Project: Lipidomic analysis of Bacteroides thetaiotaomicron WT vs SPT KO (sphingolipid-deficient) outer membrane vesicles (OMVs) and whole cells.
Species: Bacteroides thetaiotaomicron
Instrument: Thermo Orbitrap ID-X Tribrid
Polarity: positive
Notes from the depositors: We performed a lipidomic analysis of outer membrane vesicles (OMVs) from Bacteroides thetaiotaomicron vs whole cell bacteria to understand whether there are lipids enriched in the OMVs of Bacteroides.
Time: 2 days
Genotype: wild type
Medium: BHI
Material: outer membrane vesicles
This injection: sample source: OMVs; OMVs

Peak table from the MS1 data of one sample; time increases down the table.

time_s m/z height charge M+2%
438 649.502 7.6e4 1 -
438 680.450 1.8e5 1 -
438 693.531 8.1e4 - -
438 456.883 5.1e4 - -
439 451.357 3.9e5 1 6
439 586.504 2.0e5 - -
439 598.481 1.4e5 1 -
439 909.658 7.6e4 1 -
439 551.467 6.7e4 1 -
439 663.507 5.5e4 - -
440 682.448 6.9e4 1 -
440 427.378 9.0e4 1 -
440 449.360 8.3e4 - -
440 695.534 2.5e5 1 -
440 587.508 7.7e4 1 -
441 228.933 2.6e5 - -
441 666.471 8.5e4 1 -
441 513.397 1.3e5 1 -
441 350.893 5.7e4 - -
442 469.368 1.2e5 1 -
442 451.321 6.3e4 1 -
443 552.432 1.9e5 1 -
443 810.550 6.6e4 1 -
443 467.292 2.8e5 1 -
443 512.431 2.3e5 1 -
443 445.310 1.8e5 1 -
443 511.436 1.0e5 - -
444 634.444 6.1e4 1 -
444 713.523 1.1e5 1 -
444 570.473 5.5e4 - -
446 660.391 2.6e5 1 -
446 790.349 1.1e5 1 -
446 796.366 1.1e5 1 -
446 551.329 8.4e4 1 -
446 641.418 6.8e4 - -
446 825.430 5.8e4 - -
446 740.461 5.5e4 2 -
446 548.465 5.2e4 - -
446 481.425 3.6e5 1 6
446 728.379 3.0e5 1 -
